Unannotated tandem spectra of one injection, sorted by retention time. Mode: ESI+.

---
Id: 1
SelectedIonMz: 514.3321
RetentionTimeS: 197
peak_list:
- {mz: 187.108, intensity: 100}
- {mz: 86.095, intensity: 39}
- {mz: 197.129, intensity: 35}
- {mz: 187.145, intensity: 17}
- {mz: 120.079, intensity: 14}
- {mz: 70.065, intensity: 12}
- {mz: 215.139, intensity: 8}
- {mz: 74.061, intensity: 8}
- {mz: 213.165, intensity: 8}
- {mz: 387.216, intensity: 7}
- {mz: 138.062, intensity: 7}
- {mz: 257.046, intensity: 7}
- {mz: 199.178, intensity: 6}
- {mz: 188.105, intensity: 6}

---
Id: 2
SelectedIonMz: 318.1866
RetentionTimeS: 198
peak_list:
- {mz: 159.091, intensity: 100}
- {mz: 132.081, intensity: 62}
- {mz: 144.081, intensity: 32}
- {mz: 130.064, intensity: 21}
- {mz: 142.063, intensity: 12}
- {mz: 160.093, intensity: 11}
- {mz: 115.056, intensity: 9}
- {mz: 86.096, intensity: 8}
- {mz: 170.060, intensity: 8}
- {mz: 107.047, intensity: 8}
- {mz: 143.072, intensity: 6}
- {mz: 117.059, intensity: 5}
- {mz: 158.082, intensity: 5}
- {mz: 136.079, intensity: 4}

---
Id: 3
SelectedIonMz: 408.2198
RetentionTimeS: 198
peak_list:
- {mz: 120.081, intensity: 100}
- {mz: 86.097, intensity: 56}
- {mz: 215.139, intensity: 56}
- {mz: 197.129, intensity: 46}
- {mz: 84.043, intensity: 28}
- {mz: 182.063, intensity: 22}
- {mz: 84.080, intensity: 21}
- {mz: 166.085, intensity: 21}
- {mz: 121.084, intensity: 19}
- {mz: 136.074, intensity: 18}
- {mz: 102.054, intensity: 15}
- {mz: 170.118, intensity: 15}
- {mz: 123.056, intensity: 14}
- {mz: 181.056, intensity: 14}

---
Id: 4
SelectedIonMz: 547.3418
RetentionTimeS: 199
peak_list:
- {mz: 133.085, intensity: 100}
- {mz: 89.059, intensity: 84}
- {mz: 177.113, intensity: 33}
- {mz: 136.076, intensity: 22}
- {mz: 215.138, intensity: 21}
- {mz: 86.097, intensity: 17}
- {mz: 206.118, intensity: 15}
- {mz: 171.113, intensity: 12}
- {mz: 134.088, intensity: 11}
- {mz: 132.105, intensity: 10}
- {mz: 129.104, intensity: 10}
- {mz: 87.045, intensity: 9}
- {mz: 185.165, intensity: 9}
- {mz: 185.092, intensity: 7}

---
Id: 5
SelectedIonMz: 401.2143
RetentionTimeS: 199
peak_list:
- {mz: 236.128, intensity: 100}
- {mz: 220.133, intensity: 72}
- {mz: 107.048, intensity: 58}
- {mz: 123.043, intensity: 51}
- {mz: 72.081, intensity: 39}
- {mz: 237.159, intensity: 31}
- {mz: 253.152, intensity: 26}
- {mz: 86.096, intensity: 20}
- {mz: 221.137, intensity: 18}
- {mz: 165.054, intensity: 17}
- {mz: 237.135, intensity: 16}
- {mz: 149.060, intensity: 15}
- {mz: 129.102, intensity: 7}
- {mz: 137.058, intensity: 7}

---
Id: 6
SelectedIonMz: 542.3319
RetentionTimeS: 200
peak_list:
- {mz: 436.248, intensity: 100}
- {mz: 213.159, intensity: 38}
- {mz: 185.165, intensity: 36}
- {mz: 86.097, intensity: 32}
- {mz: 436.753, intensity: 28}
- {mz: 227.104, intensity: 25}
- {mz: 229.157, intensity: 20}
- {mz: 215.135, intensity: 19}
- {mz: 437.251, intensity: 17}
- {mz: 233.149, intensity: 14}
- {mz: 120.064, intensity: 13}
- {mz: 199.107, intensity: 12}
- {mz: 316.187, intensity: 12}
- {mz: 539.299, intensity: 11}

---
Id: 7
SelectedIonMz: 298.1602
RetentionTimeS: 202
peak_list:
- {mz: 268.107, intensity: 100}
- {mz: 240.113, intensity: 54}
- {mz: 283.132, intensity: 50}
- {mz: 136.076, intensity: 15}
- {mz: 120.082, intensity: 10}
- {mz: 266.129, intensity: 10}
- {mz: 147.055, intensity: 9}
- {mz: 269.111, intensity: 9}
- {mz: 151.097, intensity: 8}
- {mz: 282.124, intensity: 7}
- {mz: 150.088, intensity: 7}
- {mz: 254.127, intensity: 6}
- {mz: 91.055, intensity: 5}
- {mz: 241.118, intensity: 5}

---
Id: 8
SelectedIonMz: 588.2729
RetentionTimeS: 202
peak_list:
- {mz: 496.181, intensity: 100}
- {mz: 514.190, intensity: 83}
- {mz: 150.090, intensity: 70}
- {mz: 180.049, intensity: 68}
- {mz: 181.055, intensity: 66}
- {mz: 149.085, intensity: 61}
- {mz: 302.086, intensity: 51}
- {mz: 588.267, intensity: 33}
- {mz: 515.195, intensity: 33}
- {mz: 497.183, intensity: 28}
- {mz: 182.060, intensity: 17}
- {mz: 189.089, intensity: 16}
- {mz: 123.044, intensity: 15}
- {mz: 155.017, intensity: 15}

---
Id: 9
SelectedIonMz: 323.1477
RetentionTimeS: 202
peak_list:
- {mz: 177.049, intensity: 100}
- {mz: 84.082, intensity: 12}
- {mz: 179.046, intensity: 10}
- {mz: 178.031, intensity: 9}
- {mz: 157.071, intensity: 9}
- {mz: 158.043, intensity: 8}
- {mz: 166.121, intensity: 6}
- {mz: 188.039, intensity: 6}
- {mz: 123.042, intensity: 6}
- {mz: 169.077, intensity: 6}
- {mz: 251.078, intensity: 6}
- {mz: 133.077, intensity: 6}
- {mz: 192.099, intensity: 6}
- {mz: 86.096, intensity: 5}

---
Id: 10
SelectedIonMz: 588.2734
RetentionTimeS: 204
peak_list:
- {mz: 133.085, intensity: 100}
- {mz: 89.059, intensity: 78}
- {mz: 177.112, intensity: 18}
- {mz: 215.139, intensity: 11}
- {mz: 229.149, intensity: 10}
- {mz: 134.091, intensity: 9}
- {mz: 180.102, intensity: 9}
- {mz: 221.139, intensity: 9}
- {mz: 229.123, intensity: 9}
- {mz: 303.174, intensity: 7}
- {mz: 244.090, intensity: 7}
- {mz: 131.069, intensity: 7}
- {mz: 219.124, intensity: 7}
- {mz: 451.105, intensity: 7}

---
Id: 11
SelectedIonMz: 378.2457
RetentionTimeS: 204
peak_list:
- {mz: 120.081, intensity: 100}
- {mz: 86.096, intensity: 30}
- {mz: 176.107, intensity: 11}
- {mz: 131.001, intensity: 8}
- {mz: 273.157, intensity: 8}
- {mz: 217.138, intensity: 8}
- {mz: 103.055, intensity: 8}
- {mz: 84.079, intensity: 7}
- {mz: 233.169, intensity: 6}
- {mz: 149.109, intensity: 6}
- {mz: 104.054, intensity: 5}
- {mz: 268.102, intensity: 5}
- {mz: 127.124, intensity: 5}
- {mz: 130.066, intensity: 5}

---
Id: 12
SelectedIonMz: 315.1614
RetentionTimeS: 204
peak_list:
- {mz: 293.143, intensity: 100}
- {mz: 233.067, intensity: 69}
- {mz: 251.082, intensity: 56}
- {mz: 277.094, intensity: 53}
- {mz: 205.091, intensity: 45}
- {mz: 196.086, intensity: 44}
- {mz: 120.083, intensity: 40}
- {mz: 240.110, intensity: 35}
- {mz: 161.066, intensity: 33}
- {mz: 110.070, intensity: 29}
- {mz: 271.128, intensity: 26}
- {mz: 272.130, intensity: 25}
- {mz: 135.122, intensity: 22}
- {mz: 140.068, intensity: 20}

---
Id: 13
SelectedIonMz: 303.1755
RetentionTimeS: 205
peak_list:
- {mz: 180.101, intensity: 100}
- {mz: 124.075, intensity: 31}
- {mz: 138.091, intensity: 27}
- {mz: 120.080, intensity: 26}
- {mz: 121.087, intensity: 21}
- {mz: 181.106, intensity: 15}
- {mz: 96.080, intensity: 12}
- {mz: 106.064, intensity: 8}
- {mz: 139.095, intensity: 7}
- {mz: 162.089, intensity: 7}
- {mz: 130.066, intensity: 6}
- {mz: 110.096, intensity: 5}
- {mz: 79.055, intensity: 4}
- {mz: 134.098, intensity: 4}

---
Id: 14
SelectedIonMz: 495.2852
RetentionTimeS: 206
peak_list:
- {mz: 495.280, intensity: 100}
- {mz: 86.096, intensity: 17}
- {mz: 493.323, intensity: 15}
- {mz: 303.176, intensity: 9}
- {mz: 321.150, intensity: 9}
- {mz: 120.080, intensity: 9}
- {mz: 475.311, intensity: 8}
- {mz: 339.691, intensity: 7}
- {mz: 480.187, intensity: 7}
- {mz: 70.064, intensity: 6}
- {mz: 136.075, intensity: 6}
- {mz: 175.094, intensity: 6}
- {mz: 301.187, intensity: 6}
- {mz: 229.157, intensity: 6}

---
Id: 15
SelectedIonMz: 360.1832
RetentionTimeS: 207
peak_list:
- {mz: 86.096, intensity: 100}
- {mz: 199.183, intensity: 69}
- {mz: 203.070, intensity: 25}
- {mz: 245.186, intensity: 24}
- {mz: 207.063, intensity: 23}
- {mz: 205.088, intensity: 23}
- {mz: 132.101, intensity: 22}
- {mz: 288.048, intensity: 20}
- {mz: 116.072, intensity: 17}
- {mz: 124.046, intensity: 17}
- {mz: 215.070, intensity: 16}
- {mz: 290.086, intensity: 16}
- {mz: 357.664, intensity: 16}
- {mz: 70.066, intensity: 16}

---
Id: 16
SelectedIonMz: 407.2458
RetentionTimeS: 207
peak_list:
- {mz: 128.107, intensity: 100}
- {mz: 120.081, intensity: 40}
- {mz: 136.076, intensity: 28}
- {mz: 230.140, intensity: 27}
- {mz: 86.097, intensity: 17}
- {mz: 212.127, intensity: 14}
- {mz: 129.108, intensity: 9}
- {mz: 246.120, intensity: 9}
- {mz: 81.070, intensity: 9}
- {mz: 159.094, intensity: 8}
- {mz: 407.240, intensity: 8}
- {mz: 174.116, intensity: 8}
- {mz: 187.085, intensity: 7}
- {mz: 122.060, intensity: 7}

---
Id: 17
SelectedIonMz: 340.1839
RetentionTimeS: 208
peak_list:
- {mz: 337.672, intensity: 100}
- {mz: 338.168, intensity: 56}
- {mz: 251.081, intensity: 30}
- {mz: 337.166, intensity: 29}
- {mz: 262.129, intensity: 23}
- {mz: 315.661, intensity: 23}
- {mz: 89.058, intensity: 22}
- {mz: 126.078, intensity: 22}
- {mz: 338.239, intensity: 21}
- {mz: 86.096, intensity: 19}
- {mz: 229.092, intensity: 18}
- {mz: 267.102, intensity: 18}
- {mz: 180.084, intensity: 17}
- {mz: 271.054, intensity: 17}

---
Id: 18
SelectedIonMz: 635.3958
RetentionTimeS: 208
peak_list:
- {mz: 133.086, intensity: 100}
- {mz: 89.060, intensity: 77}
- {mz: 177.112, intensity: 45}
- {mz: 134.089, intensity: 15}
- {mz: 87.045, intensity: 11}
- {mz: 175.097, intensity: 10}
- {mz: 131.068, intensity: 10}
- {mz: 90.062, intensity: 9}
- {mz: 228.103, intensity: 7}
- {mz: 229.151, intensity: 7}
- {mz: 279.129, intensity: 6}
- {mz: 125.068, intensity: 5}
- {mz: 140.072, intensity: 5}
- {mz: 180.105, intensity: 5}

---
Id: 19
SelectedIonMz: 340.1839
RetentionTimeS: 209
peak_list:
- {mz: 165.074, intensity: 100}
- {mz: 337.676, intensity: 61}
- {mz: 338.171, intensity: 56}
- {mz: 164.068, intensity: 38}
- {mz: 182.082, intensity: 33}
- {mz: 124.074, intensity: 33}
- {mz: 219.097, intensity: 21}
- {mz: 89.060, intensity: 17}
- {mz: 188.075, intensity: 17}
- {mz: 321.119, intensity: 17}
- {mz: 70.064, intensity: 16}
- {mz: 282.121, intensity: 16}
- {mz: 166.086, intensity: 15}
- {mz: 320.200, intensity: 15}

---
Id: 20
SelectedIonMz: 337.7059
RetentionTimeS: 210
peak_list:
- {mz: 164.070, intensity: 100}
- {mz: 182.081, intensity: 32}
- {mz: 136.075, intensity: 19}
- {mz: 315.153, intensity: 11}
- {mz: 165.074, intensity: 8}
- {mz: 183.082, intensity: 8}
- {mz: 124.075, intensity: 7}
- {mz: 240.110, intensity: 6}
- {mz: 271.104, intensity: 5}
- {mz: 180.103, intensity: 5}
- {mz: 166.093, intensity: 4}
- {mz: 131.068, intensity: 4}
- {mz: 127.040, intensity: 4}
- {mz: 180.067, intensity: 4}

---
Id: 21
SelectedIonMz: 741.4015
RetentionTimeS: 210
peak_list:
- {mz: 303.170, intensity: 100}
- {mz: 229.153, intensity: 87}
- {mz: 143.112, intensity: 78}
- {mz: 230.116, intensity: 71}
- {mz: 535.194, intensity: 70}
- {mz: 568.115, intensity: 70}
- {mz: 591.444, intensity: 66}
- {mz: 452.183, intensity: 65}
- {mz: 559.158, intensity: 65}
- {mz: 302.076, intensity: 64}
- {mz: 450.234, intensity: 64}
- {mz: 532.666, intensity: 62}

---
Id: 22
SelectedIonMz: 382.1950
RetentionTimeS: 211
peak_list:
- {mz: 382.190, intensity: 100}
- {mz: 120.083, intensity: 9}
- {mz: 261.128, intensity: 7}
- {mz: 380.193, intensity: 7}
- {mz: 260.127, intensity: 7}
- {mz: 89.061, intensity: 7}
- {mz: 166.084, intensity: 6}
- {mz: 136.078, intensity: 6}
- {mz: 116.070, intensity: 6}
- {mz: 177.113, intensity: 5}
- {mz: 182.094, intensity: 5}
- {mz: 305.101, intensity: 5}
- {mz: 305.159, intensity: 5}
- {mz: 370.061, intensity: 5}

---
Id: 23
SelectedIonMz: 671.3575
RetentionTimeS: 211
peak_list:
- {mz: 159.096, intensity: 100}
- {mz: 120.084, intensity: 71}
- {mz: 596.252, intensity: 62}
- {mz: 409.030, intensity: 62}
- {mz: 465.224, intensity: 61}
- {mz: 284.166, intensity: 58}
- {mz: 111.042, intensity: 58}
- {mz: 70.064, intensity: 55}
- {mz: 490.107, intensity: 55}
- {mz: 229.161, intensity: 53}
- {mz: 339.161, intensity: 52}
- {mz: 492.080, intensity: 52}
- {mz: 509.202, intensity: 52}
- {mz: 371.228, intensity: 50}

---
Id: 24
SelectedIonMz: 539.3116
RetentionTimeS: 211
peak_list:
- {mz: 86.096, intensity: 100}
- {mz: 136.076, intensity: 67}
- {mz: 159.098, intensity: 47}
- {mz: 120.079, intensity: 44}
- {mz: 129.098, intensity: 41}
- {mz: 130.091, intensity: 37}
- {mz: 70.066, intensity: 37}
- {mz: 215.136, intensity: 34}
- {mz: 184.076, intensity: 33}
- {mz: 330.078, intensity: 33}
- {mz: 84.043, intensity: 31}
- {mz: 438.942, intensity: 31}
- {mz: 331.095, intensity: 31}
- {mz: 88.105, intensity: 30}

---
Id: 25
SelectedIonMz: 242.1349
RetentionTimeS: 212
peak_list:
- {mz: 168.056, intensity: 100}
- {mz: 116.061, intensity: 74}
- {mz: 115.054, intensity: 58}
- {mz: 151.031, intensity: 22}
- {mz: 170.054, intensity: 19}
- {mz: 153.032, intensity: 14}
- {mz: 133.089, intensity: 13}
- {mz: 132.081, intensity: 8}
- {mz: 117.062, intensity: 8}
- {mz: 125.016, intensity: 5}
- {mz: 143.061, intensity: 5}
- {mz: 169.061, intensity: 4}
- {mz: 131.073, intensity: 4}
- {mz: 118.066, intensity: 4}

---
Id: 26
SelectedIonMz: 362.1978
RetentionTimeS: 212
peak_list:
- {mz: 359.683, intensity: 100}
- {mz: 133.085, intensity: 74}
- {mz: 87.043, intensity: 38}
- {mz: 251.082, intensity: 33}
- {mz: 360.187, intensity: 33}
- {mz: 185.075, intensity: 31}
- {mz: 337.671, intensity: 29}
- {mz: 89.060, intensity: 29}
- {mz: 227.057, intensity: 27}
- {mz: 144.076, intensity: 26}
- {mz: 147.114, intensity: 22}
- {mz: 277.088, intensity: 21}
- {mz: 177.053, intensity: 19}
- {mz: 208.060, intensity: 19}

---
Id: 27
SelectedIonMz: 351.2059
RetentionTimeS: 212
peak_list:
- {mz: 89.060, intensity: 100}
- {mz: 133.085, intensity: 97}
- {mz: 177.112, intensity: 39}
- {mz: 120.081, intensity: 17}
- {mz: 80.052, intensity: 16}
- {mz: 73.030, intensity: 12}
- {mz: 134.089, intensity: 11}
- {mz: 131.074, intensity: 11}
- {mz: 180.107, intensity: 10}
- {mz: 349.181, intensity: 10}
- {mz: 70.066, intensity: 10}
- {mz: 135.102, intensity: 10}
- {mz: 102.071, intensity: 9}
- {mz: 176.107, intensity: 9}

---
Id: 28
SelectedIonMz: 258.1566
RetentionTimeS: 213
peak_list:
- {mz: 164.095, intensity: 100}
- {mz: 134.084, intensity: 42}
- {mz: 141.091, intensity: 11}
- {mz: 125.082, intensity: 11}
- {mz: 70.065, intensity: 11}
- {mz: 108.067, intensity: 9}
- {mz: 112.990, intensity: 8}
- {mz: 126.070, intensity: 7}
- {mz: 110.059, intensity: 6}
- {mz: 135.087, intensity: 6}
- {mz: 121.103, intensity: 5}
- {mz: 130.051, intensity: 5}

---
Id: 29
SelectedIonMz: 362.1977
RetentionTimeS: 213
peak_list:
- {mz: 359.684, intensity: 100}
- {mz: 180.103, intensity: 69}
- {mz: 288.105, intensity: 56}
- {mz: 177.119, intensity: 53}
- {mz: 187.143, intensity: 50}
- {mz: 360.188, intensity: 49}
- {mz: 120.080, intensity: 40}
- {mz: 338.911, intensity: 37}
- {mz: 337.670, intensity: 34}
- {mz: 318.132, intensity: 31}
- {mz: 181.055, intensity: 31}
- {mz: 89.061, intensity: 30}
- {mz: 133.089, intensity: 30}
- {mz: 177.085, intensity: 30}

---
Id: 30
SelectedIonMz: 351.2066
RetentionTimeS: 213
peak_list:
- {mz: 133.086, intensity: 100}
- {mz: 89.060, intensity: 81}
- {mz: 177.113, intensity: 39}
- {mz: 134.096, intensity: 20}
- {mz: 166.089, intensity: 18}
- {mz: 222.148, intensity: 18}
- {mz: 180.100, intensity: 15}
- {mz: 84.079, intensity: 14}
- {mz: 175.121, intensity: 14}
- {mz: 210.053, intensity: 14}
- {mz: 349.180, intensity: 14}
- {mz: 87.043, intensity: 13}
- {mz: 243.087, intensity: 13}
- {mz: 144.079, intensity: 12}

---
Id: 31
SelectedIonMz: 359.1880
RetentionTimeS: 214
peak_list:
- {mz: 359.183, intensity: 100}
- {mz: 199.179, intensity: 73}
- {mz: 86.096, intensity: 51}
- {mz: 124.074, intensity: 23}
- {mz: 245.185, intensity: 19}
- {mz: 233.070, intensity: 15}
- {mz: 251.078, intensity: 14}
- {mz: 277.099, intensity: 10}
- {mz: 227.176, intensity: 10}
- {mz: 177.112, intensity: 8}
- {mz: 258.205, intensity: 8}
- {mz: 132.102, intensity: 8}
- {mz: 144.076, intensity: 8}
- {mz: 201.104, intensity: 8}

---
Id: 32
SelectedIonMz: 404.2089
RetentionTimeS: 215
peak_list:
- {mz: 86.096, intensity: 100}
- {mz: 401.696, intensity: 75}
- {mz: 401.198, intensity: 70}
- {mz: 402.198, intensity: 69}
- {mz: 110.071, intensity: 69}
- {mz: 379.686, intensity: 55}
- {mz: 124.073, intensity: 53}
- {mz: 69.033, intensity: 46}
- {mz: 290.105, intensity: 46}
- {mz: 120.080, intensity: 43}
- {mz: 89.058, intensity: 39}
- {mz: 393.200, intensity: 38}
- {mz: 205.045, intensity: 35}
- {mz: 304.134, intensity: 34}

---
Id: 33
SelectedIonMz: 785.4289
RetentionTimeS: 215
peak_list:
- {mz: 457.264, intensity: 100}
- {mz: 329.187, intensity: 86}
- {mz: 511.225, intensity: 58}
- {mz: 654.343, intensity: 56}
- {mz: 247.141, intensity: 49}
- {mz: 159.083, intensity: 48}
- {mz: 498.248, intensity: 45}
- {mz: 385.167, intensity: 43}
- {mz: 655.591, intensity: 43}
- {mz: 372.052, intensity: 39}
- {mz: 498.682, intensity: 39}
- {mz: 783.424, intensity: 39}

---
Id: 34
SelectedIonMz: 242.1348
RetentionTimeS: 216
peak_list:
- {mz: 116.061, intensity: 100}
- {mz: 168.057, intensity: 89}
- {mz: 115.054, intensity: 67}
- {mz: 151.031, intensity: 20}
- {mz: 170.054, intensity: 18}
- {mz: 132.080, intensity: 14}
- {mz: 133.088, intensity: 13}
- {mz: 153.031, intensity: 13}
- {mz: 117.060, intensity: 11}
- {mz: 143.060, intensity: 8}
- {mz: 91.053, intensity: 7}
- {mz: 118.064, intensity: 7}
- {mz: 169.060, intensity: 6}
- {mz: 155.033, intensity: 5}

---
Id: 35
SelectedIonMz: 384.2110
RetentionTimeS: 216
peak_list:
- {mz: 381.699, intensity: 100}
- {mz: 382.201, intensity: 51}
- {mz: 89.060, intensity: 48}
- {mz: 133.086, intensity: 39}
- {mz: 381.195, intensity: 25}
- {mz: 260.130, intensity: 19}
- {mz: 188.103, intensity: 14}
- {mz: 263.121, intensity: 14}
- {mz: 218.095, intensity: 13}
- {mz: 382.691, intensity: 13}
- {mz: 359.681, intensity: 13}
- {mz: 261.127, intensity: 12}
- {mz: 120.080, intensity: 12}
- {mz: 86.096, intensity: 11}

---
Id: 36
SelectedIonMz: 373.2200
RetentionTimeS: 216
peak_list:
- {mz: 89.060, intensity: 100}
- {mz: 133.086, intensity: 93}
- {mz: 177.112, intensity: 67}
- {mz: 144.076, intensity: 53}
- {mz: 120.079, intensity: 15}
- {mz: 170.062, intensity: 15}
- {mz: 90.062, intensity: 13}
- {mz: 221.139, intensity: 11}
- {mz: 331.173, intensity: 10}
- {mz: 178.115, intensity: 9}
- {mz: 134.089, intensity: 9}
- {mz: 166.087, intensity: 9}
- {mz: 222.142, intensity: 8}
- {mz: 87.050, intensity: 8}

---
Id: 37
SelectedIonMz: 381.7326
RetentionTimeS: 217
peak_list:
- {mz: 133.085, intensity: 100}
- {mz: 305.105, intensity: 93}
- {mz: 89.060, intensity: 89}
- {mz: 359.181, intensity: 86}
- {mz: 180.100, intensity: 84}
- {mz: 177.112, intensity: 72}
- {mz: 144.077, intensity: 59}
- {mz: 306.104, intensity: 53}
- {mz: 262.127, intensity: 41}
- {mz: 304.099, intensity: 40}
- {mz: 359.685, intensity: 38}
- {mz: 196.083, intensity: 36}
- {mz: 260.127, intensity: 36}
- {mz: 166.090, intensity: 36}

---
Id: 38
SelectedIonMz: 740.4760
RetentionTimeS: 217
peak_list:
- {mz: 133.086, intensity: 100}
- {mz: 89.059, intensity: 49}
- {mz: 177.112, intensity: 33}
- {mz: 723.433, intensity: 19}
- {mz: 221.140, intensity: 13}
- {mz: 131.069, intensity: 9}
- {mz: 265.159, intensity: 9}
- {mz: 175.099, intensity: 9}
- {mz: 229.162, intensity: 6}
- {mz: 219.129, intensity: 5}
- {mz: 317.117, intensity: 5}
- {mz: 644.010, intensity: 5}
- {mz: 724.470, intensity: 5}
- {mz: 87.046, intensity: 5}

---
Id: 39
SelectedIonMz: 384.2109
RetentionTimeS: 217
peak_list:
- {mz: 381.697, intensity: 100}
- {mz: 84.082, intensity: 80}
- {mz: 382.198, intensity: 61}
- {mz: 86.095, intensity: 53}
- {mz: 133.086, intensity: 51}
- {mz: 177.108, intensity: 45}
- {mz: 338.186, intensity: 44}
- {mz: 305.167, intensity: 39}
- {mz: 89.061, intensity: 39}
- {mz: 382.230, intensity: 33}
- {mz: 258.133, intensity: 32}
- {mz: 215.136, intensity: 30}
- {mz: 251.083, intensity: 27}
- {mz: 180.102, intensity: 24}

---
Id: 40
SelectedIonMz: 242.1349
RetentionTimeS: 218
peak_list:
- {mz: 168.057, intensity: 100}
- {mz: 116.062, intensity: 64}
- {mz: 115.054, intensity: 47}
- {mz: 170.052, intensity: 29}
- {mz: 151.031, intensity: 21}
- {mz: 132.082, intensity: 15}
- {mz: 133.087, intensity: 13}
- {mz: 117.059, intensity: 10}
- {mz: 118.065, intensity: 8}
- {mz: 153.030, intensity: 8}
- {mz: 91.055, intensity: 7}
- {mz: 169.060, intensity: 6}
- {mz: 152.032, intensity: 6}
- {mz: 133.064, intensity: 4}

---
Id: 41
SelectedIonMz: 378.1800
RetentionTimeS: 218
peak_list:
- {mz: 304.100, intensity: 100}
- {mz: 150.091, intensity: 33}
- {mz: 155.015, intensity: 32}
- {mz: 305.102, intensity: 15}
- {mz: 181.054, intensity: 12}
- {mz: 149.083, intensity: 11}
- {mz: 306.098, intensity: 11}
- {mz: 147.071, intensity: 7}
- {mz: 133.065, intensity: 6}
- {mz: 124.051, intensity: 6}
- {mz: 152.053, intensity: 5}
- {mz: 180.051, intensity: 5}
- {mz: 359.192, intensity: 4}
- {mz: 289.078, intensity: 3}

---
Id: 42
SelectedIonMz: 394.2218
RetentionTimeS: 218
peak_list:
- {mz: 180.102, intensity: 100}
- {mz: 120.081, intensity: 27}
- {mz: 124.073, intensity: 16}
- {mz: 86.096, intensity: 14}
- {mz: 138.093, intensity: 9}
- {mz: 181.104, intensity: 9}
- {mz: 84.081, intensity: 7}
- {mz: 303.169, intensity: 6}
- {mz: 121.086, intensity: 6}
- {mz: 130.062, intensity: 5}
- {mz: 187.071, intensity: 5}
- {mz: 84.045, intensity: 5}
- {mz: 392.238, intensity: 4}
- {mz: 275.112, intensity: 3}

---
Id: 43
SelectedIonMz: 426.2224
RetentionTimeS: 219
peak_list:
- {mz: 424.206, intensity: 100}
- {mz: 86.096, intensity: 70}
- {mz: 423.205, intensity: 68}
- {mz: 423.713, intensity: 58}
- {mz: 120.088, intensity: 53}
- {mz: 305.160, intensity: 51}
- {mz: 69.034, intensity: 46}
- {mz: 304.139, intensity: 44}
- {mz: 124.077, intensity: 42}
- {mz: 127.040, intensity: 42}
- {mz: 176.115, intensity: 42}
- {mz: 281.102, intensity: 39}
- {mz: 89.060, intensity: 37}
- {mz: 180.102, intensity: 36}

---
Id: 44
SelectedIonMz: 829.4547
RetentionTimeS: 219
peak_list:
- {mz: 531.156, intensity: 100}
- {mz: 414.205, intensity: 97}
- {mz: 187.106, intensity: 90}
- {mz: 273.131, intensity: 88}
- {mz: 259.140, intensity: 87}
- {mz: 582.801, intensity: 83}
- {mz: 555.333, intensity: 79}
- {mz: 725.234, intensity: 79}
- {mz: 598.321, intensity: 77}

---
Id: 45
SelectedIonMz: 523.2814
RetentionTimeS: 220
peak_list:
- {mz: 227.175, intensity: 100}
- {mz: 520.262, intensity: 74}
- {mz: 295.165, intensity: 61}
- {mz: 199.179, intensity: 41}
- {mz: 303.173, intensity: 33}
- {mz: 521.261, intensity: 31}
- {mz: 521.318, intensity: 30}
- {mz: 180.100, intensity: 30}
- {mz: 294.165, intensity: 22}
- {mz: 314.127, intensity: 21}
- {mz: 136.079, intensity: 20}
- {mz: 341.218, intensity: 19}
- {mz: 201.127, intensity: 19}
- {mz: 199.098, intensity: 19}

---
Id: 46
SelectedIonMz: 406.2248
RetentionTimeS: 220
peak_list:
- {mz: 403.711, intensity: 100}
- {mz: 89.059, intensity: 55}
- {mz: 177.111, intensity: 49}
- {mz: 403.207, intensity: 35}
- {mz: 404.215, intensity: 33}
- {mz: 133.084, intensity: 32}
- {mz: 196.085, intensity: 28}
- {mz: 279.133, intensity: 25}
- {mz: 166.091, intensity: 24}
- {mz: 144.078, intensity: 19}
- {mz: 381.194, intensity: 16}
- {mz: 262.133, intensity: 15}
- {mz: 404.698, intensity: 14}
- {mz: 180.103, intensity: 13}

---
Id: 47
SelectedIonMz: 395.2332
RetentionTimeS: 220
peak_list:
- {mz: 180.102, intensity: 100}
- {mz: 89.059, intensity: 58}
- {mz: 133.086, intensity: 58}
- {mz: 177.112, intensity: 25}
- {mz: 303.172, intensity: 23}
- {mz: 144.077, intensity: 22}
- {mz: 181.105, intensity: 16}
- {mz: 124.074, intensity: 15}
- {mz: 166.090, intensity: 14}
- {mz: 221.139, intensity: 12}
- {mz: 375.200, intensity: 10}
- {mz: 304.174, intensity: 8}
- {mz: 80.054, intensity: 6}
- {mz: 393.213, intensity: 6}

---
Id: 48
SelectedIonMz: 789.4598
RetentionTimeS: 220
peak_list:
- {mz: 133.085, intensity: 100}
- {mz: 215.137, intensity: 69}
- {mz: 303.171, intensity: 65}
- {mz: 786.392, intensity: 61}
- {mz: 210.059, intensity: 60}
- {mz: 134.085, intensity: 57}
- {mz: 786.434, intensity: 57}
- {mz: 298.053, intensity: 50}
- {mz: 111.044, intensity: 49}
- {mz: 736.733, intensity: 49}
- {mz: 483.157, intensity: 48}
- {mz: 578.281, intensity: 48}
- {mz: 773.280, intensity: 47}
- {mz: 787.446, intensity: 47}

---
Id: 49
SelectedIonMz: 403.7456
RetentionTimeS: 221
peak_list:
- {mz: 133.086, intensity: 100}
- {mz: 177.113, intensity: 97}
- {mz: 271.099, intensity: 92}
- {mz: 144.076, intensity: 77}
- {mz: 279.135, intensity: 70}
- {mz: 89.059, intensity: 64}
- {mz: 166.086, intensity: 58}
- {mz: 289.110, intensity: 43}
- {mz: 309.193, intensity: 38}
- {mz: 240.116, intensity: 38}
- {mz: 249.118, intensity: 36}
- {mz: 277.090, intensity: 36}
- {mz: 180.115, intensity: 36}
- {mz: 262.127, intensity: 34}

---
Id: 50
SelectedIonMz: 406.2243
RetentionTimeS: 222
peak_list:
- {mz: 403.710, intensity: 100}
- {mz: 144.076, intensity: 62}
- {mz: 403.214, intensity: 54}
- {mz: 89.061, intensity: 51}
- {mz: 404.206, intensity: 50}
- {mz: 86.097, intensity: 42}
- {mz: 330.117, intensity: 38}
- {mz: 149.060, intensity: 37}
- {mz: 177.111, intensity: 34}
- {mz: 279.132, intensity: 34}
- {mz: 169.103, intensity: 26}
- {mz: 136.077, intensity: 23}
- {mz: 280.136, intensity: 23}
- {mz: 262.124, intensity: 22}

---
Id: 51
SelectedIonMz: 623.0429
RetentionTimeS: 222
peak_list:
- {mz: 540.006, intensity: 100}
- {mz: 477.988, intensity: 34}
- {mz: 558.016, intensity: 22}
- {mz: 475.994, intensity: 17}
- {mz: 393.970, intensity: 16}
- {mz: 455.987, intensity: 15}
- {mz: 415.972, intensity: 13}
- {mz: 413.975, intensity: 9}
- {mz: 331.956, intensity: 9}
- {mz: 541.006, intensity: 8}
- {mz: 351.963, intensity: 6}
- {mz: 559.018, intensity: 5}
- {mz: 373.960, intensity: 5}
- {mz: 289.945, intensity: 5}

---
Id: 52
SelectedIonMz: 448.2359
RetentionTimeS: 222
peak_list:
- {mz: 448.229, intensity: 100}
- {mz: 445.215, intensity: 7}
- {mz: 445.722, intensity: 5}
- {mz: 180.105, intensity: 5}
- {mz: 173.132, intensity: 3}
- {mz: 120.081, intensity: 3}
- {mz: 86.094, intensity: 3}
- {mz: 351.172, intensity: 2}
- {mz: 89.057, intensity: 2}
- {mz: 303.172, intensity: 2}
- {mz: 326.146, intensity: 2}
- {mz: 250.138, intensity: 2}
- {mz: 201.055, intensity: 2}
- {mz: 171.116, intensity: 2}

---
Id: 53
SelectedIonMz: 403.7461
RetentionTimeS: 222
peak_list:
- {mz: 279.131, intensity: 100}
- {mz: 89.060, intensity: 84}
- {mz: 166.088, intensity: 79}
- {mz: 103.041, intensity: 68}
- {mz: 330.107, intensity: 64}
- {mz: 200.140, intensity: 57}
- {mz: 86.096, intensity: 55}
- {mz: 271.136, intensity: 51}
- {mz: 107.049, intensity: 50}
- {mz: 390.187, intensity: 48}
- {mz: 401.227, intensity: 46}
- {mz: 233.045, intensity: 43}
- {mz: 197.167, intensity: 42}
- {mz: 181.051, intensity: 41}

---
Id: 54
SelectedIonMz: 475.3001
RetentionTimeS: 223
peak_list:
- {mz: 229.154, intensity: 100}
- {mz: 120.081, intensity: 48}
- {mz: 70.065, intensity: 30}
- {mz: 219.149, intensity: 17}
- {mz: 230.156, intensity: 17}
- {mz: 121.083, intensity: 9}
- {mz: 136.073, intensity: 8}
- {mz: 72.079, intensity: 7}
- {mz: 132.103, intensity: 7}
- {mz: 86.097, intensity: 4}
- {mz: 130.086, intensity: 4}
- {mz: 245.129, intensity: 4}
- {mz: 473.194, intensity: 4}
- {mz: 183.147, intensity: 4}

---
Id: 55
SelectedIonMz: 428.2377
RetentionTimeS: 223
peak_list:
- {mz: 425.724, intensity: 100}
- {mz: 425.222, intensity: 92}
- {mz: 133.085, intensity: 51}
- {mz: 177.111, intensity: 36}
- {mz: 426.222, intensity: 34}
- {mz: 144.078, intensity: 33}
- {mz: 89.061, intensity: 27}
- {mz: 86.096, intensity: 18}
- {mz: 213.165, intensity: 16}
- {mz: 281.186, intensity: 14}
- {mz: 301.121, intensity: 13}
- {mz: 195.123, intensity: 12}
- {mz: 426.721, intensity: 12}
- {mz: 188.105, intensity: 9}

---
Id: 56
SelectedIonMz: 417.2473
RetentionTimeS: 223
peak_list:
- {mz: 133.085, intensity: 100}
- {mz: 89.059, intensity: 100}
- {mz: 177.111, intensity: 71}
- {mz: 144.077, intensity: 46}
- {mz: 293.150, intensity: 42}
- {mz: 221.137, intensity: 29}
- {mz: 90.063, intensity: 22}
- {mz: 166.089, intensity: 18}
- {mz: 206.121, intensity: 13}
- {mz: 294.152, intensity: 11}
- {mz: 258.161, intensity: 11}
- {mz: 283.179, intensity: 10}
- {mz: 180.100, intensity: 10}
- {mz: 261.131, intensity: 10}

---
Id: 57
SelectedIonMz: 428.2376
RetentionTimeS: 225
peak_list:
- {mz: 177.112, intensity: 100}
- {mz: 425.721, intensity: 99}
- {mz: 426.228, intensity: 95}
- {mz: 425.217, intensity: 76}
- {mz: 133.083, intensity: 70}
- {mz: 89.059, intensity: 69}
- {mz: 180.098, intensity: 54}
- {mz: 303.135, intensity: 52}
- {mz: 194.076, intensity: 43}
- {mz: 120.080, intensity: 42}
- {mz: 130.106, intensity: 41}
- {mz: 86.096, intensity: 40}
- {mz: 124.073, intensity: 38}
- {mz: 166.092, intensity: 38}

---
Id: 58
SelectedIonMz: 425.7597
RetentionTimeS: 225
peak_list:
- {mz: 166.091, intensity: 100}
- {mz: 86.096, intensity: 68}
- {mz: 89.060, intensity: 53}
- {mz: 177.111, intensity: 52}
- {mz: 133.085, intensity: 47}
- {mz: 205.088, intensity: 40}
- {mz: 337.672, intensity: 39}
- {mz: 401.186, intensity: 39}
- {mz: 120.081, intensity: 39}
- {mz: 389.197, intensity: 39}
- {mz: 303.124, intensity: 36}
- {mz: 144.078, intensity: 35}
- {mz: 403.207, intensity: 35}
- {mz: 221.133, intensity: 33}

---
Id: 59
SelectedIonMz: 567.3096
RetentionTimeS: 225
peak_list:
- {mz: 564.292, intensity: 100}
- {mz: 564.789, intensity: 52}
- {mz: 565.325, intensity: 38}
- {mz: 86.095, intensity: 34}
- {mz: 133.085, intensity: 32}
- {mz: 217.105, intensity: 28}
- {mz: 110.073, intensity: 24}
- {mz: 262.083, intensity: 24}
- {mz: 565.211, intensity: 23}
- {mz: 143.057, intensity: 23}
- {mz: 233.155, intensity: 23}
- {mz: 304.176, intensity: 22}
- {mz: 373.178, intensity: 22}
- {mz: 89.063, intensity: 21}

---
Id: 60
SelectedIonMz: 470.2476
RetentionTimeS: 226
peak_list:
- {mz: 468.304, intensity: 100}
- {mz: 156.077, intensity: 78}
- {mz: 347.175, intensity: 78}
- {mz: 467.230, intensity: 61}
- {mz: 182.092, intensity: 55}
- {mz: 346.149, intensity: 50}
- {mz: 468.263, intensity: 41}
- {mz: 263.139, intensity: 39}
- {mz: 468.227, intensity: 38}
- {mz: 467.288, intensity: 35}
- {mz: 170.096, intensity: 33}
- {mz: 86.097, intensity: 29}
- {mz: 120.081, intensity: 25}
- {mz: 348.172, intensity: 22}

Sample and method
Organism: Homo sapiens
Mass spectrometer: maXis
Preparation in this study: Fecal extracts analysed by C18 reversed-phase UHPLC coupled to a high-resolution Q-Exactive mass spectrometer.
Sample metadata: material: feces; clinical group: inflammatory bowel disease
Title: IBD Severity Part 2 Human Samples
MassIVE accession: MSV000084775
